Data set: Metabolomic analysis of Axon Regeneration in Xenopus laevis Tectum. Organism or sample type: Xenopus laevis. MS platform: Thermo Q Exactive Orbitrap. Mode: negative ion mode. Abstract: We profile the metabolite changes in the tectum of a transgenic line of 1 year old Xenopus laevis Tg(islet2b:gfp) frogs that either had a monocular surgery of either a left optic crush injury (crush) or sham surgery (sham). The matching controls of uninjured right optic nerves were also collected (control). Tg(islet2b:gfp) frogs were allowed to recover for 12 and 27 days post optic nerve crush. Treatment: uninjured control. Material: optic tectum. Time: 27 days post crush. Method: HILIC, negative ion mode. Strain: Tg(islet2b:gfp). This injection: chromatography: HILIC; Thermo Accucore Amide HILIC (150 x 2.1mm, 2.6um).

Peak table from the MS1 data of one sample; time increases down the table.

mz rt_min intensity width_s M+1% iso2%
789.517 3.59 3.7e3 5 - -
216.141 3.59 3.6e3 5 - -
219.845 3.59 3.0e3 12 - -
159.878 3.59 2.7e3 10 - -
226.824 3.59 2.7e3 13 - -
222.811 3.59 2.7e3 14 - -
167.931 3.59 2.5e3 9 - -
217.865 3.59 2.5e3 15 - -
157.870 3.60 1.5e4 20 - -
353.076 3.60 7.6e3 6 - -
87.729 3.60 2.5e3 18 - -
197.836 3.62 3.5e3 10 - -
789.536 3.62 3.0e3 17 - -
148.952 3.64 1.3e4 6 - -
135.970 3.69 1.9e4 5 - -
146.907 3.73 3.2e3 26 - -
172.073 3.73 2.7e3 10 - -
149.010 3.73 2.4e3 10 - -
138.859 3.74 3.1e4 5 - -
186.001 3.74 2.4e4 9 - -
164.004 3.76 5.9e3 5 - -
90.992 3.76 3.6e3 16 - -
524.279 3.78 2.6e4 13 26 -
423.208 3.78 4.1e3 7 - -
288.088 3.78 3.8e3 6 - -
158.846 3.80 6.1e4 3 - -
391.189 3.80 6.0e4 6 21 -
180.899 3.80 5.9e4 4 - -
180.972 3.80 5.1e4 4 - -
170.870 3.80 5.0e4 4 - -
172.083 3.80 4.4e4 6 - -
421.227 3.80 4.2e4 6 20 -
107.993 3.80 4.2e4 9 - -
232.109 3.80 4.0e4 4 - -
189.931 3.80 3.9e4 4 - -
157.872 3.80 3.9e4 5 - -
135.970 3.80 3.8e4 4 - -
231.932 3.80 3.8e4 4 - -
236.087 3.80 3.6e4 9 - -
219.855 3.80 3.4e4 4 - -
221.852 3.80 3.3e4 4 - -
172.867 3.80 3.2e4 4 - -
209.833 3.80 2.9e4 4 - -
305.964 3.80 2.9e4 5 - -
248.961 3.80 2.9e4 4 - -
156.056 3.80 2.8e4 6 - -
307.961 3.80 2.8e4 4 - -
345.184 3.80 2.8e4 6 - -
245.947 3.80 2.4e4 4 - -
146.938 3.80 2.4e4 4 - -
157.870 3.80 2.4e4 4 - -
178.815 3.80 2.3e4 7 - -
298.097 3.80 2.2e4 6 - -
176.817 3.80 2.0e4 4 - -
155.970 3.80 2.0e4 4 - -
102.956 3.80 2.0e4 5 - -
163.839 3.80 1.9e4 4 - -
300.097 3.80 1.8e4 10 - -
139.001 3.80 1.8e4 5 - -
204.944 3.80 1.8e4 4 - -
284.081 3.80 1.7e4 6 - -
142.896 3.80 1.7e4 9 - -
195.806 3.80 1.6e4 8 - -
118.013 3.80 1.6e4 4 - -
293.090 3.80 1.4e4 4 - -
219.091 3.80 1.4e4 6 - -
191.855 3.80 1.4e4 4 - -
270.065 3.80 1.3e4 9 - -
88.003 3.80 1.3e4 4 - -
179.902 3.80 1.3e4 4 - -
182.896 3.80 1.3e4 4 - -
135.075 3.80 1.3e4 4 - -
159.869 3.80 1.3e4 4 - -
500.279 3.80 1.3e4 9 28 -
321.103 3.80 1.3e4 5 - -
128.932 3.80 1.2e4 14 - -
179.841 3.80 1.2e4 5 - -
277.131 3.80 1.2e4 6 - -
325.185 3.80 1.2e4 5 - -
129.975 3.80 1.1e4 10 - -
196.947 3.80 1.1e4 7 - -
267.953 3.80 1.1e4 5 - -
105.959 3.80 1.1e4 5 - -
192.928 3.80 1.1e4 4 - -
309.959 3.80 1.0e4 4 - -
263.115 3.80 1.0e4 5 - -
182.988 3.80 1.0e4 26 - -
130.956 3.80 1.0e4 5 - -
188.933 3.80 1.0e4 5 - -
182.022 3.80 9.9e3 6 - -
110.999 3.80 9.4e3 6 - -
203.844 3.80 9.2e3 7 - -
234.987 3.80 9.1e3 5 - -
498.263 3.80 8.7e3 7 - -
126.880 3.80 8.6e3 5 - -
197.815 3.80 8.5e3 6 - -
94.980 3.80 8.3e3 6 - -
252.109 3.80 8.0e3 7 - -
264.935 3.80 8.0e3 7 - -
107.985 3.80 7.3e3 5 - -
594.323 3.80 7.2e3 8 - -
236.081 3.80 7.2e3 4 - -
134.046 3.80 7.1e3 4 - -
192.051 3.80 7.0e3 7 - -
145.941 3.80 7.0e3 5 - -
311.169 3.80 6.3e3 5 - -
368.084 3.80 6.3e3 6 - -
230.007 3.80 6.1e3 4 - -
172.110 3.80 6.0e3 17 - -
254.012 3.80 5.9e3 8 - -
194.924 3.80 5.8e3 7 - -
256.822 3.80 5.5e3 6 - -
184.019 3.80 5.1e3 7 - -
268.076 3.80 5.0e3 4 - -
117.018 3.80 5.0e3 9 - -
164.102 3.80 4.4e3 9 - -
174.864 3.80 4.0e3 7 - -
408.179 3.80 3.8e3 4 - -
146.891 3.80 3.6e3 8 - -
878.499 3.80 3.5e3 18 - -
210.824 3.80 3.4e3 6 - -
197.780 3.80 3.0e3 8 - -
478.294 3.80 3.0e3 14 - -
261.813 3.80 2.7e3 19 - -
325.108 3.80 2.4e3 25 - -
92.006 3.81 4.7e4 3 - -
172.148 3.87 3.0e3 9 - -
180.899 3.90 4.8e4 4 - -
172.083 3.90 4.6e4 7 - -
186.001 3.90 4.3e4 21 - -
189.931 3.90 3.8e4 4 - -
107.993 3.90 3.2e4 6 - -
231.932 3.90 3.0e4 4 - -
172.867 3.90 2.9e4 4 - -
137.008 3.90 2.4e4 4 - -
248.961 3.90 2.3e4 4 - -
146.938 3.90 2.3e4 4 - -
245.947 3.90 2.1e4 4 - -
182.896 3.90 1.9e4 4 - -
219.855 3.90 1.5e4 4 - -
321.103 3.90 1.4e4 13 - -
204.944 3.90 1.3e4 4 - -
102.956 3.90 1.1e4 5 - -
136.909 3.90 1.1e4 5 - -
220.100 3.90 9.3e3 4 - -
180.812 3.90 6.6e3 13 - -
218.099 3.90 5.5e3 5 - -
567.350 3.90 3.9e3 20 - -
150.002 3.90 2.8e3 23 - -
157.059 3.90 2.4e3 7 - -
68.994 3.92 4.0e4 12 - -
332.123 3.95 3.4e3 21 - -
180.813 3.95 2.7e3 13 - -
172.091 3.97 5.2e4 20 - -
172.084 3.97 5.2e4 7 - -
391.189 3.97 4.8e4 7 - -
174.094 3.97 4.6e4 7 - -
105.018 3.97 4.1e4 5 - -
260.141 3.97 3.4e4 7 20 -
215.138 3.97 3.2e4 7 - -
246.125 3.97 3.1e4 7 17 -
135.970 3.97 2.6e4 13 - -
201.122 3.97 2.4e4 8 - -
197.802 3.97 1.6e4 7 - -
219.091 3.97 1.2e4 8 - -
159.868 3.97 1.2e4 5 - -
139.001 3.97 1.2e4 16 - -
88.003 3.97 1.0e4 7 - -
538.316 3.97 8.8e3 18 - -
110.999 3.97 8.2e3 8 - -
287.152 3.97 6.6e3 9 - -
75.007 3.97 5.7e3 4 - -
87.722 3.97 5.3e3 7 - -
125.872 3.97 3.5e3 7 - -
100.904 3.97 3.1e3 6 - -
90.009 3.97 2.4e3 10 - -
107.993 3.99 3.8e4 7 - -
180.972 3.99 2.7e4 6 - -
248.961 3.99 1.8e4 6 - -
118.013 3.99 1.4e4 6 - -
130.956 3.99 1.0e4 8 - -
267.953 3.99 6.1e3 10 - -
258.916 3.99 5.8e3 13 - -
789.510 3.99 5.0e3 7 - -
129.055 3.99 4.4e3 12 - -
267.074 3.99 4.2e3 5 - -
299.100 3.99 3.8e3 12 - -
210.824 3.99 3.0e3 7 - -
258.054 3.99 2.9e3 16 - -
152.925 3.99 2.7e3 9 - -
184.886 3.99 2.7e3 8 - -
226.824 3.99 2.6e3 12 - -
196.811 4.02 6.0e4 6 - -
157.872 4.02 4.1e4 8 - -
156.056 4.02 3.6e4 13 15 -
345.184 4.02 2.7e4 7 29 -
172.092 4.02 2.4e4 6 - -
157.870 4.02 2.1e4 19 - -
126.935 4.02 1.9e4 50 - -
228.994 4.02 1.7e4 26 - -
293.090 4.02 1.6e4 7 - -
155.970 4.02 1.5e4 7 - -
392.193 4.02 1.5e4 7 - -
264.136 4.02 1.3e4 12 - -
316.948 4.02 9.8e3 5 - -
172.095 4.02 9.8e3 8 - -
102.956 4.02 9.4e3 14 - -
309.959 4.02 9.3e3 10 - -
222.830 4.02 8.4e3 10 - -
211.805 4.02 8.1e3 12 - -
263.115 4.02 7.9e3 8 - -
179.841 4.02 7.7e3 6 - -
192.051 4.02 7.2e3 8 - -
318.087 4.02 6.9e3 13 - -
308.172 4.02 6.7e3 13 - -
172.075 4.02 6.7e3 7 - -
215.800 4.02 6.0e3 5 - -
433.236 4.02 6.0e3 6 - -
157.967 4.02 6.0e3 8 - -
302.029 4.02 6.0e3 6 - -
141.867 4.02 5.8e3 6 - -
98.906 4.02 5.1e3 16 - -
138.005 4.02 4.8e3 7 - -
252.014 4.02 4.7e3 8 - -
300.093 4.02 4.7e3 16 - -
556.318 4.02 4.4e3 8 46 -
339.200 4.02 4.2e3 9 - -
419.221 4.02 4.1e3 7 - -
302.092 4.02 4.0e3 12 - -
140.985 4.02 3.9e3 9 - -
161.875 4.02 3.9e3 10 - -
789.529 4.02 3.4e3 7 - -
197.889 4.02 3.2e3 21 - -
595.326 4.02 3.1e3 6 - -
146.891 4.02 3.1e3 8 - -
144.056 4.02 3.0e3 14 - -
254.012 4.02 3.0e3 5 - -
138.019 4.02 2.9e3 40 - -
136.865 4.02 2.8e3 13 - -
126.979 4.02 2.6e3 17 - -
225.796 4.04 4.7e4 8 6 25
191.855 4.04 1.3e4 10 - -
566.347 4.04 1.2e4 23 - -
185.865 4.04 1.0e4 7 - -
172.093 4.04 9.3e3 15 - -
540.331 4.04 9.3e3 17 43 -
249.942 4.04 8.8e3 16 - -
213.803 4.04 8.6e3 10 - -
188.933 4.04 6.7e3 8 - -
214.880 4.04 6.1e3 4 - -
174.864 4.04 5.8e3 5 - -
612.331 4.04 4.6e3 22 - -
144.894 4.04 4.3e3 23 - -
144.893 4.04 4.0e3 10 - -
139.896 4.04 3.9e3 15 - -
89.023 4.04 3.7e3 10 - -
329.132 4.04 3.6e3 17 - -
84.957 4.04 2.4e3 7 - -
273.827 4.06 3.1e3 9 - -
224.983 4.08 8.5e3 18 - -
112.972 4.08 2.6e3 17 - -
189.858 4.11 4.1e4 5 - -
305.964 4.11 2.7e4 7 - -
307.961 4.11 2.1e4 7 - -
197.812 4.11 2.1e4 10 - -
135.970 4.11 2.0e4 3 - -
195.805 4.11 1.7e4 23 - -
91.004 4.11 1.5e4 5 - -
309.102 4.11 5.9e3 12 - -
75.008 4.11 5.2e3 3 - -
180.973 4.13 2.7e4 7 - -
248.961 4.13 2.2e4 5 - -
316.948 4.13 1.1e4 9 - -
300.032 4.13 5.9e3 15 - -
132.864 4.13 5.7e3 4 - -
238.858 4.13 5.7e3 22 - -
104.953 4.13 4.9e3 8 - -
311.169 4.13 4.7e3 23 - -
84.950 4.15 3.7e4 9 - -
177.865 4.15 9.9e3 17 - -
789.460 4.15 8.3e3 7 - -
84.989 4.15 8.1e3 22 - -
167.836 4.15 5.9e3 5 - -
179.862 4.15 5.9e3 8 - -
169.833 4.15 4.5e3 25 - -
195.806 4.16 5.7e4 5 - -
222.080 4.16 5.1e4 12 - -
125.899 4.16 5.0e4 12 - -
180.899 4.16 4.9e4 7 - -
68.994 4.16 4.1e4 12 - -
125.898 4.16 3.9e4 6 - -
441.682 4.16 3.5e4 7 - -
144.991 4.16 2.9e4 25 - -
439.685 4.16 2.7e4 8 - -
194.988 4.16 2.1e4 25 - -
386.075 4.16 2.0e4 24 - -
127.896 4.16 1.9e4 12 - -
443.679 4.16 1.6e4 8 - -
206.013 4.16 1.6e4 8 - -
238.093 4.16 1.5e4 14 - -
293.090 4.16 1.5e4 6 - -
195.803 4.16 1.3e4 7 - -
126.880 4.16 1.3e4 7 - -
151.025 4.16 1.3e4 6 - -
253.827 4.16 1.3e4 10 - -
594.323 4.16 1.3e4 5 - -
107.985 4.16 1.2e4 6 - -
181.899 4.16 1.2e4 5 - -
256.822 4.16 1.2e4 10 - -
164.004 4.16 1.0e4 7 - -
158.978 4.16 9.9e3 20 - -
220.814 4.16 9.6e3 15 - -
297.869 4.16 9.1e3 13 - -
287.078 4.16 8.6e3 18 - -
118.004 4.16 8.6e3 15 - -
395.176 4.16 8.3e3 6 - -
211.058 4.16 8.2e3 13 - -
174.864 4.16 8.0e3 13 - -
164.832 4.16 8.0e3 8 - -
195.781 4.16 7.4e3 14 - -
293.176 4.16 6.8e3 12 - -
445.676 4.16 6.6e3 8 - -
231.071 4.16 6.5e3 15 - -
121.003 4.16 6.4e3 16 - -
148.951 4.16 6.3e3 27 - -
135.912 4.16 6.2e3 10 - -
145.941 4.16 5.8e3 14 - -
131.035 4.16 5.7e3 6 - -
243.755 4.16 5.0e3 18 - -
384.936 4.16 4.5e3 9 - -
109.982 4.16 4.2e3 16 - -
145.050 4.16 3.9e3 20 - -
122.893 4.16 3.5e3 12 - -
160.836 4.16 3.5e3 16 - -
236.096 4.18 4.3e4 16 - -
413.650 4.18 1.3e4 8 - -
168.989 4.18 1.1e4 34 - -
411.653 4.18 9.8e3 10 - -
789.477 4.18 8.4e3 14 - -
80.973 4.18 8.2e3 4 - -
87.720 4.18 8.1e3 6 - -
218.817 4.18 7.8e3 15 - -
409.192 4.18 6.9e3 12 - -
87.721 4.18 6.2e3 6 - -
288.088 4.18 6.0e3 16 - -
467.716 4.20 4.6e3 9 - -
87.717 4.20 2.4e3 10 - -
415.647 4.22 6.6e3 8 - -
195.806 4.23 5.3e4 17 - -
199.799 4.23 3.7e4 13 - -
197.801 4.23 3.2e4 15 - -
224.077 4.23 2.1e4 12 - -
199.798 4.23 1.7e4 10 - -
258.819 4.23 1.6e4 10 - -
210.071 4.23 1.2e4 12 - -
197.797 4.23 1.0e4 8 - -
197.882 4.23 8.3e3 8 - -
237.099 4.23 7.7e3 13 - -
199.796 4.23 7.6e3 16 - -
299.866 4.23 7.5e3 15 - -
195.884 4.23 6.6e3 10 - -
201.806 4.23 6.2e3 7 - -
409.656 4.23 5.9e3 6 - -
425.205 4.23 5.5e3 13 - -
87.722 4.23 5.0e3 15 - -
87.722 4.23 5.0e3 18 - -
208.058 4.23 4.7e3 9 - -
197.794 4.23 4.1e3 18 - -
197.823 4.23 4.1e3 13 - -
383.167 4.23 3.5e3 15 - -
528.287 4.23 3.3e3 34 - -
171.007 4.23 3.1e3 14 - -
223.849 4.27 5.4e4 4 - -
177.844 4.27 4.8e4 6 - -
163.846 4.27 4.1e4 4 - -
161.849 4.27 4.0e4 5 - -
179.841 4.27 4.0e4 9 - -
203.844 4.27 3.9e4 6 - -
199.809 4.27 3.6e4 6 - -
169.873 4.27 2.5e4 7 - -
162.841 4.27 2.5e4 4 - -
179.902 4.27 2.2e4 7 - -
215.868 4.27 2.2e4 10 - -
211.831 4.27 2.1e4 6 - -
157.862 4.27 2.0e4 8 - -
174.955 4.27 1.9e4 14 - -
181.837 4.27 1.8e4 10 - -
217.865 4.27 1.8e4 7 - -
162.842 4.27 1.7e4 7 - -
195.818 4.27 1.5e4 7 - -
179.840 4.27 1.5e4 8 - -
164.927 4.27 1.4e4 5 - -
137.008 4.27 1.4e4 14 - -
197.817 4.27 1.3e4 9 - -
181.838 4.27 1.2e4 8 - -
125.872 4.27 1.2e4 12 - -
206.840 4.27 1.2e4 14 - -
165.843 4.27 1.0e4 8 - -
108.901 4.27 1.0e4 8 - -
217.860 4.27 1.0e4 8 - -
